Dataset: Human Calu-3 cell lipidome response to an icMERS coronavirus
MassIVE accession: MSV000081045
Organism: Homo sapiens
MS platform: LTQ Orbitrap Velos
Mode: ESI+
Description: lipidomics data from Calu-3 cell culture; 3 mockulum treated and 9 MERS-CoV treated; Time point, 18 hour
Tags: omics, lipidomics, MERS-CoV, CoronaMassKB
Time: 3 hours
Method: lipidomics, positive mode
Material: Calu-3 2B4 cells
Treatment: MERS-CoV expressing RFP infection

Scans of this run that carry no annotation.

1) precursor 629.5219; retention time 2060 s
364.249  4; 431.337  20; 432.481  3; 461.337  5; 475.414  9; 476.540  3; 487.422  9; 488.524  2; 500.433  1; 517.376  100; 518.385  21; 543.478  15; 544.446  2; 545.051  1; 573.487  2; 599.655  2; 611.904  4; 614.506  1

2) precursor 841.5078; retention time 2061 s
341.297  11; 395.147  18; 581.576  100; 589.333  12; 623.524  34; 634.809  17; 642.580  13; 656.713  76; 686.737  11; 697.515  11; 753.340  13; 754.610  27; 755.564  15; 756.195  12; 756.872  91; 783.587  38; 805.694  14; 823.635  73

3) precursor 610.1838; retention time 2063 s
147.066  4; 149.045  14; 167.056  1; 221.084  30; 225.043  2; 239.095  11; 266.999  11; 281.051  19; 285.010  20; 299.062  14; 326.965  3; 339.039  1; 344.977  3; 355.070  100; 400.985  15; 415.037  10; 418.995  5; 489.056  2

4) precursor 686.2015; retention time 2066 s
149.045  52; 221.084  56; 225.043  40; 239.095  21; 281.051  23; 285.010  22; 341.018  95; 342.018  49; 343.015  100; 355.070  55; 356.071  33; 357.068  58; 359.028  63; 360.029  35; 361.026  65; 402.982  22; 429.088  24; 431.087  44

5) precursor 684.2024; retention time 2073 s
147.066  7; 149.045  27; 207.032  8; 221.084  45; 223.064  7; 225.043  25; 239.095  15; 266.999  9; 281.051  17; 285.010  16; 299.062  11; 341.018  100; 355.070  66; 359.029  72; 400.985  14; 418.996  5; 429.088  39; 475.003  7

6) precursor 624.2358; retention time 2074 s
147.066  8; 149.045  35; 167.055  2; 207.033  19; 209.013  4; 221.084  100; 225.043  54; 239.095  30; 281.051  27; 285.005  2; 295.103  37; 299.062  22; 313.114  3; 341.014  2; 349.771  2; 355.071  9; 359.029  3; 369.121  10

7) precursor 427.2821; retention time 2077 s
111.084  9; 128.977  14; 185.103  13; 203.187  7; 269.206  100; 287.165  24; 297.280  10; 315.275  38; 325.213  7; 342.167  5; 343.100  9; 353.420  5; 367.298  7; 369.419  10; 379.383  4; 391.454  4; 409.316  35; 410.271  14

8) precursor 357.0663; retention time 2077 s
105.061  2; 128.954  6; 184.206  4; 267.000  9; 267.999  4; 268.996  27; 270.978  3; 285.009  14; 286.011  8; 287.006  61; 316.859  5; 338.381  2; 344.419  2; 357.067  100

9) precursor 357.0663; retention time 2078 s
267.018  33; 268.232  8; 269.016  100; 270.211  30; 271.125  28; 272.057  7; 275.189  10; 283.171  10; 286.026  7; 287.117  61; 287.839  7; 297.314  13; 313.190  8; 315.393  11; 321.086  8; 340.236  12; 341.246  7; 348.983  7

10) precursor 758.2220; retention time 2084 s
147.066  10; 149.045  36; 184.073  100; 207.032  6; 221.085  32; 225.043  19; 239.095  9; 266.997  5; 281.051  71; 285.009  7; 299.062  48; 326.965  7; 341.018  42; 344.976  9; 355.070  26; 359.029  32; 415.037  39; 429.090  10

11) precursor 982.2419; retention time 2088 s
340.066  12; 590.324  3; 606.164  1; 606.941  2; 608.236  100; 614.302  2; 626.268  35; 627.520  1; 628.817  2; 641.051  1; 862.846  1; 880.123  1; 891.141  2; 897.529  2; 924.857  2; 938.648  1; 964.426  4; 965.485  8

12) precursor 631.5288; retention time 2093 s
364.277  1; 431.337  3; 432.340  9; 433.343  6; 462.339  1; 463.341  1; 475.399  2; 476.402  7; 477.406  3; 488.403  1; 517.399  3; 518.401  17; 519.403  19; 544.466  3; 545.468  4; 558.478  2; 616.510  1; 631.529  100

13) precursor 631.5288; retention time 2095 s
365.308  4; 431.454  6; 432.396  18; 433.378  15; 462.426  5; 463.391  4; 475.478  4; 476.463  7; 477.520  5; 488.497  7; 489.543  7; 517.479  11; 518.476  78; 519.473  100; 520.470  5; 544.556  10; 545.528  15; 601.715  3

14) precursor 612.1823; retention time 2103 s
221.048  5; 222.123  2; 223.081  2; 269.028  2; 281.100  3; 283.021  4; 355.053  60; 356.060  38; 357.061  100; 371.050  3; 372.157  2; 373.081  6; 417.082  2; 556.523  3; 579.181  8; 593.874  2; 595.173  8; 597.600  3

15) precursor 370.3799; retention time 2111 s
95.085  3; 97.101  4; 106.086  3; 109.101  5; 116.968  8; 124.111  3; 128.132  3; 128.954  8; 136.073  3; 195.036  100; 265.224  3; 268.950  9; 310.998  6; 329.005  10; 340.351  3; 342.373  3; 352.357  46; 353.047  5

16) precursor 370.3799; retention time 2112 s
124.119  3; 211.146  4; 281.174  3; 282.125  4; 288.990  3; 294.977  3; 309.144  4; 310.212  6; 311.185  6; 323.357  9; 325.351  3; 328.120  3; 329.066  12; 334.341  14; 335.342  3; 352.375  100; 353.229  24; 355.149  56

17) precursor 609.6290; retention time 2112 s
147.066  3; 149.045  8; 221.084  24; 225.043  1; 239.095  7; 266.999  6; 281.051  14; 285.010  9; 299.062  9; 326.967  1; 344.978  2; 355.070  100; 371.102  1; 400.985  10; 415.037  10; 418.995  3; 489.056  3

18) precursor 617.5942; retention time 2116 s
320.367  100; 358.165  5; 359.041  4; 380.307  5; 464.252  6; 472.442  4; 477.298  4; 505.504  13; 532.716  15; 540.468  4; 557.752  5; 559.644  7; 575.393  13; 582.667  9; 597.274  4; 599.435  28; 600.650  20; 608.735  10

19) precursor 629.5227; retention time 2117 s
363.274  2; 364.282  1; 388.280  1; 431.337  21; 444.346  1; 461.334  3; 475.400  8; 487.400  3; 500.407  1; 517.398  39; 543.462  8; 555.461  1; 556.470  1; 557.478  1; 614.500  2; 629.523  100

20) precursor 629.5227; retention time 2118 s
364.292  4; 431.379  20; 432.468  1; 461.360  5; 475.469  5; 476.528  2; 487.455  7; 500.543  1; 517.452  100; 518.435  4; 543.506  15; 573.468  1; 599.611  2

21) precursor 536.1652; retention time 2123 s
128.953  3; 147.066  12; 149.045  47; 167.055  6; 207.031  2; 221.084  14; 223.064  10; 225.044  3; 239.094  3; 281.051  100; 281.285  2; 299.062  70; 326.966  10; 341.018  13; 344.977  16; 355.066  2; 359.028  10; 415.037  49

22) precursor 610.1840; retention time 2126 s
149.045  18; 221.084  32; 222.085  18; 239.095  10; 266.999  10; 268.000  8; 281.052  17; 282.052  13; 285.010  18; 286.010  14; 299.062  11; 300.062  10; 355.070  69; 356.071  100; 400.985  10; 401.985  15; 415.037  6; 416.038  11

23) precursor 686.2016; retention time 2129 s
149.045  52; 221.084  61; 223.079  23; 225.043  37; 239.095  19; 281.051  19; 341.018  96; 342.018  49; 343.016  100; 355.070  53; 356.071  35; 357.068  61; 359.028  60; 360.029  37; 361.026  75; 402.980  23; 429.088  25; 431.088  48

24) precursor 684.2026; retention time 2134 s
147.066  8; 149.045  28; 207.033  8; 221.084  49; 223.064  7; 225.043  26; 239.095  15; 266.999  9; 281.051  17; 285.010  17; 299.062  11; 341.018  100; 355.070  66; 359.029  74; 400.985  15; 418.995  4; 429.088  42; 475.004  8

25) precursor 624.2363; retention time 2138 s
90.898  2; 147.066  10; 149.045  32; 167.055  5; 207.032  21; 209.012  4; 221.084  100; 225.043  54; 239.095  30; 281.051  32; 295.103  36; 299.062  18; 313.116  2; 341.015  2; 355.071  7; 359.024  2; 369.122  12; 426.354  2

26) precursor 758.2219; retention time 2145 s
147.066  12; 149.045  40; 184.073  100; 221.084  35; 225.043  15; 239.094  8; 281.051  66; 285.011  6; 299.062  46; 326.966  7; 341.018  47; 344.975  9; 355.070  29; 359.029  33; 415.037  33; 429.089  11; 575.428  18; 699.420  12

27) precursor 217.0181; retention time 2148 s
83.082  5; 94.991  5; 110.873  10; 114.050  3; 114.984  3; 118.959  5; 129.078  4; 130.008  2; 135.032  4; 155.075  63; 157.052  63; 158.027  14; 173.039  90; 175.146  12; 182.115  4; 185.105  2; 198.994  100; 200.137  8

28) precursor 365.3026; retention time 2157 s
123.119  7; 125.116  4; 137.111  9; 193.212  8; 197.234  9; 225.241  14; 235.264  6; 239.180  6; 253.274  9; 263.284  7; 267.315  5; 281.259  16; 305.253  14; 309.272  13; 319.364  30; 323.344  9; 347.359  100; 348.229  13

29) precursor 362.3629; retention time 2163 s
163.031  5; 195.041  6; 201.065  7; 215.133  5; 225.121  8; 232.194  4; 270.335  5; 277.125  7; 291.107  4; 302.137  9; 304.282  7; 306.291  7; 307.226  8; 319.236  11; 321.051  4; 344.411  34; 345.319  100; 346.361  5

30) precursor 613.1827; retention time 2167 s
221.194  4; 222.036  3; 269.009  4; 281.217  3; 282.058  7; 355.067  29; 356.112  83; 357.101  93; 358.091  100; 359.103  3; 372.258  4; 373.165  7; 374.186  6; 492.043  4; 553.481  3; 580.166  10; 595.543  10; 596.386  11

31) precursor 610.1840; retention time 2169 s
147.066  4; 149.045  14; 167.056  2; 221.085  31; 225.043  2; 239.095  9; 266.999  11; 281.051  20; 285.010  21; 299.062  13; 326.966  3; 341.017  1; 344.977  3; 355.070  100; 400.985  14; 415.037  10; 418.995  4; 489.056  2

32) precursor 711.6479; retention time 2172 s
435.284  17; 489.430  20; 507.411  26; 509.483  30; 571.813  33; 573.999  19; 580.018  19; 604.983  27; 613.715  45; 626.088  18; 627.426  28; 638.926  22; 651.617  88; 653.618  29; 655.393  18; 667.476  51; 693.573  100; 694.407  33

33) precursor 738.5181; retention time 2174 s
125.000  1; 184.073  100; 185.077  25; 186.078  11; 738.516  9

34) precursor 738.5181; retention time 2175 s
183.990  100; 185.047  31; 186.071  17; 394.154  2; 480.556  2; 498.409  4; 553.272  2; 597.557  3; 638.422  1; 653.167  2; 662.660  1; 671.043  1; 679.392  1; 680.600  3; 692.577  1; 695.507  2; 705.333  1; 720.622  3

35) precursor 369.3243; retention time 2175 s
128.954  2; 143.867  2; 149.046  4; 193.797  2; 206.977  3; 207.062  2; 252.000  2; 258.835  2; 324.325  6; 327.078  7; 345.066  2; 351.345  9; 369.324  100

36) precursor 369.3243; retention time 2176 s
123.071  4; 186.981  3; 195.086  3; 209.255  2; 281.144  14; 286.994  4; 295.239  4; 296.218  2; 299.132  4; 309.276  6; 312.272  2; 323.369  4; 324.370  3; 327.165  4; 328.183  4; 337.290  2; 351.341  100; 352.290  8

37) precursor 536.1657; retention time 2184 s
128.954  2; 147.065  19; 149.045  58; 154.987  2; 167.055  7; 207.032  5; 221.085  15; 223.063  8; 225.043  10; 239.096  5; 252.844  2; 281.051  100; 299.062  77; 326.966  22; 341.018  12; 344.977  23; 359.029  9; 415.036  21

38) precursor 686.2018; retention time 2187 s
149.045  53; 221.085  69; 223.079  21; 225.043  35; 281.051  21; 285.010  20; 341.018  100; 342.018  54; 343.016  97; 355.070  60; 356.071  36; 357.068  73; 359.029  67; 360.029  41; 361.026  73; 402.982  24; 429.088  25; 431.087  51

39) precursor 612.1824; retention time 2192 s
149.045  22; 221.085  33; 222.085  10; 223.081  14; 239.095  11; 266.999  9; 268.996  8; 281.051  15; 283.049  13; 285.010  18; 287.007  13; 299.062  12; 301.059  9; 355.070  64; 356.071  36; 357.068  100; 402.983  18; 417.035  13

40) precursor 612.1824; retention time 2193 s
221.136  4; 222.104  2; 223.019  2; 281.076  2; 282.134  2; 283.015  5; 355.065  57; 356.082  37; 357.088  100; 358.027  1; 371.152  4; 372.219  2; 373.150  5; 491.104  2; 579.166  9; 593.673  2; 594.741  4; 595.444  6

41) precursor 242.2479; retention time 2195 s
102.043  8; 121.070  7; 124.027  5; 142.066  13; 160.987  7; 166.164  6; 172.158  8; 182.192  10; 182.897  11; 185.207  6; 187.168  13; 189.200  8; 197.065  15; 214.081  6; 224.208  100; 225.214  93; 226.069  11; 233.197  9

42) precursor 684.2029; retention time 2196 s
147.066  7; 149.045  28; 207.033  10; 221.085  45; 223.064  7; 225.043  27; 239.095  13; 266.999  10; 281.051  17; 285.010  16; 299.062  11; 341.018  100; 355.070  67; 359.029  72; 400.985  16; 418.994  5; 429.089  39; 475.003  6

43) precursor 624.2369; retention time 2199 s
147.066  13; 149.045  34; 167.055  6; 207.032  22; 221.084  100; 225.043  61; 227.023  2; 239.095  32; 281.051  31; 295.103  31; 299.062  22; 355.070  8; 359.029  3; 369.120  8; 433.154  3; 434.158  9; 435.160  11; 512.194  3

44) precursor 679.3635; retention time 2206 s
183.983  16; 335.362  20; 364.878  9; 491.254  20; 515.137  19; 547.492  13; 552.357  18; 559.346  21; 597.525  25; 605.471  25; 621.198  31; 641.334  14; 644.210  11; 657.587  13; 659.928  34; 660.775  19; 661.582  72; 662.525  100

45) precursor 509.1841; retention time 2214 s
223.077  14; 241.078  2; 279.188  10; 297.208  2; 397.173  6; 453.213  100; 454.066  1

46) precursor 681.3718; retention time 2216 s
184.071  12; 399.816  2; 465.253  2; 535.341  2; 561.637  3; 596.789  5; 607.562  2; 618.251  2; 619.513  2; 621.456  100; 622.349  21; 623.011  2; 638.359  2; 645.572  4; 662.439  3; 663.687  5; 664.503  2; 673.018  3

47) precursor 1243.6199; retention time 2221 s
278.944  2; 433.141  4; 434.141  1; 453.058  2; 509.345  3; 510.274  4; 511.405  4; 565.264  2; 567.190  3; 621.370  55; 622.328  100; 623.334  72; 940.693  1; 1081.107  2; 1138.536  2; 1145.974  2; 1158.724  1; 1180.216  3

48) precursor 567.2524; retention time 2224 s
215.143  10; 216.147  13; 223.052  17; 224.055  17; 271.206  17; 272.209  18; 273.212  15; 279.114  19; 280.118  21; 281.121  13; 336.181  12; 337.184  14; 378.095  11; 454.125  18; 455.129  32; 510.188  28; 511.192  100; 567.254  74

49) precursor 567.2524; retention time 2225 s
215.080  2; 216.111  2; 242.207  2; 243.161  2; 271.172  3; 272.197  4; 273.197  4; 279.083  2; 280.098  2; 281.130  2; 335.176  4; 336.181  7; 337.164  7; 454.229  2; 455.162  5; 509.264  2; 510.308  29; 511.245  100

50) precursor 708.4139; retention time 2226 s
184.045  20; 185.093  5; 327.297  2; 364.343  9; 390.395  11; 492.538  4; 610.695  3; 621.458  100; 622.407  14; 626.177  3; 645.614  2; 648.850  4; 649.856  4; 672.634  5; 673.761  2; 689.680  4; 690.656  12; 691.700  5

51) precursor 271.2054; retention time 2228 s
121.121  5; 145.079  1; 157.137  1; 159.046  38; 173.118  2; 187.189  3; 213.124  3; 215.124  100; 215.945  3; 229.200  1; 243.251  3; 253.187  3

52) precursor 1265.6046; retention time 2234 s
643.391  59; 644.377  100; 645.345  55; 646.012  2

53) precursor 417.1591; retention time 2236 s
147.022  3; 158.985  2; 165.054  3; 187.150  2; 210.941  3; 215.087  6; 223.048  5; 228.941  6; 271.246  3; 279.089  19; 297.137  1; 305.042  13; 335.180  18; 361.138  100; 362.131  2; 399.380  2

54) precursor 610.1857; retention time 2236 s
147.066  5; 149.045  16; 167.055  3; 221.084  35; 225.043  2; 239.095  11; 266.999  12; 281.051  22; 285.010  25; 299.062  15; 326.966  3; 339.038  2; 344.977  4; 355.070  100; 400.985  16; 415.037  11; 418.996  5; 489.056  2

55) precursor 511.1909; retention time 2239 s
223.052  81; 224.055  74; 225.057  34; 241.063  9; 242.066  10; 243.067  5; 279.115  13; 280.118  20; 281.121  12; 297.125  5; 298.129  8; 299.131  6; 398.063  14; 399.066  15; 453.124  8; 454.125  58; 455.129  79; 511.191  100

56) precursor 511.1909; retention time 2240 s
223.035  11; 224.028  9; 225.047  4; 279.113  4; 280.096  7; 281.168  4; 297.178  1; 298.176  2; 398.091  3; 399.213  3; 453.218  12; 454.190  66; 455.199  100

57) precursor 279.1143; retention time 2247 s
149.013  8; 159.158  3; 167.017  5; 169.166  2; 177.130  2; 187.130  8; 193.064  5; 197.163  2; 199.106  2; 205.037  35; 213.228  3; 215.211  38; 219.240  2; 221.073  3; 223.031  100; 224.011  3; 225.140  4; 261.313  13

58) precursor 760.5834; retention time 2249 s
183.954  100; 280.966  18; 281.950  7; 282.971  9; 299.117  4; 341.008  2; 357.092  2; 429.021  5; 430.079  6; 431.104  11; 432.116  3; 503.049  7; 504.146  11; 505.150  22; 506.147  5; 643.373  2; 742.463  5; 743.391  6

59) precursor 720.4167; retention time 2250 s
183.996  16; 357.300  4; 364.331  9; 369.186  2; 425.321  2; 463.286  4; 563.246  2; 565.419  2; 575.438  3; 579.598  2; 605.653  4; 621.422  100; 659.518  2; 660.651  6; 665.207  9; 677.558  3; 702.545  9; 703.504  4

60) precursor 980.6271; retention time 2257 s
295.120  11; 351.421  10; 490.169  8; 643.487  100; 687.333  13; 716.504  11; 720.657  12; 784.488  9; 792.872  11; 838.121  14; 840.474  15; 875.726  9; 893.731  10; 895.447  18; 936.475  11; 938.449  9; 962.646  33; 963.603  15

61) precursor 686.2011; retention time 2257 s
149.045  59; 221.084  66; 223.081  25; 225.043  48; 239.095  22; 281.051  25; 285.009  24; 341.017  100; 342.018  56; 343.016  96; 355.070  51; 356.070  30; 357.068  59; 359.029  77; 360.030  39; 361.026  76; 402.984  22; 431.087  39

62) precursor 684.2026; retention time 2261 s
147.066  8; 149.045  26; 184.073  6; 207.033  9; 221.085  49; 223.064  6; 225.043  25; 239.095  14; 266.999  9; 281.051  18; 285.010  19; 299.062  12; 341.018  100; 355.070  68; 359.029  75; 400.984  16; 429.089  37; 475.004  7

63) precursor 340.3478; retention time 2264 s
111.017  1; 164.151  2; 185.140  1; 193.157  1; 213.134  2; 227.161  2; 228.163  2; 241.204  2; 242.191  2; 255.214  2; 256.297  2; 269.281  1; 270.272  3; 284.265  3; 303.325  3; 305.300  43; 322.391  6; 323.316  100

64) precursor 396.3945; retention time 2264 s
116.975  4; 123.116  4; 128.953  16; 147.022  6; 159.081  21; 164.923  6; 169.167  4; 175.015  6; 205.039  7; 223.052  100; 241.063  21; 284.331  14; 303.106  4; 310.321  4; 341.807  5; 348.059  4; 396.398  5

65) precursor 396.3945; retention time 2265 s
169.017  9; 204.940  10; 223.058  74; 241.150  10; 249.267  9; 273.261  10; 310.760  22; 323.309  13; 324.345  12; 336.353  14; 350.403  31; 353.013  9; 354.319  9; 361.283  11; 364.329  13; 365.141  9; 378.411  100; 379.333  52

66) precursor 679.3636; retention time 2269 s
341.102  21; 359.394  17; 370.440  14; 407.304  21; 494.240  13; 579.577  17; 581.987  25; 591.723  26; 594.864  26; 607.316  16; 617.677  25; 618.574  15; 619.685  32; 621.639  31; 647.382  14; 660.755  14; 661.695  100; 662.574  84

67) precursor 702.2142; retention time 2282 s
223.091  17; 281.094  15; 297.149  13; 355.182  20; 371.216  100; 429.115  51; 445.094  73; 446.075  16; 484.278  59; 489.395  13; 519.156  13; 524.368  14; 658.873  17; 666.661  29; 667.361  43; 683.713  14; 684.709  75; 685.617  37

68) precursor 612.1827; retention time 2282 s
149.045  19; 221.084  35; 222.086  9; 223.081  13; 239.095  10; 266.999  10; 268.996  9; 281.051  15; 283.048  12; 285.010  20; 287.007  14; 299.062  10; 301.058  9; 355.070  61; 356.071  41; 357.068  100; 402.982  19; 417.034  13

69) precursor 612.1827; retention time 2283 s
221.112  5; 222.106  2; 223.115  2; 281.008  4; 283.110  4; 301.123  1; 355.099  56; 356.077  38; 357.075  100; 358.108  2; 371.133  3; 372.202  2; 373.216  7; 417.159  3; 491.200  2; 579.172  11; 594.415  3; 595.334  7

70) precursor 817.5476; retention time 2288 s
219.055  8; 457.248  4; 459.387  3; 479.206  11; 481.243  6; 576.234  73; 631.034  7; 632.323  100; 633.329  1; 688.364  22; 799.519  3

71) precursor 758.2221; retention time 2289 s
125.000  6; 147.066  10; 149.045  38; 184.073  100; 207.032  7; 221.084  24; 225.043  15; 239.095  6; 281.051  45; 285.010  13; 299.062  30; 326.965  9; 341.018  32; 344.977  13; 355.069  9; 359.029  22; 415.036  11; 575.427  5

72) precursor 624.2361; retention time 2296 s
147.066  10; 149.045  37; 167.056  3; 184.074  3; 207.032  22; 209.012  3; 221.084  100; 225.043  61; 239.095  31; 281.051  31; 295.103  26; 299.062  23; 313.111  3; 355.069  5; 359.030  3; 369.121  8; 434.156  6; 435.159  9

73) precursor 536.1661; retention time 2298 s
128.954  3; 147.065  16; 149.045  63; 167.056  7; 207.032  4; 221.085  12; 223.064  5; 225.042  7; 239.095  4; 264.269  4; 281.051  100; 299.062  74; 326.966  17; 341.018  13; 344.977  24; 355.069  2; 359.030  8; 415.038  19

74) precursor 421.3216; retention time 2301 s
85.112  14; 86.095  11; 127.079  61; 128.064  58; 129.089  12; 275.171  31; 276.142  71; 277.172  83; 290.022  11; 291.136  20; 294.256  23; 295.182  15; 305.117  9; 309.302  9; 362.200  12; 376.242  19; 403.404  100; 404.376  15
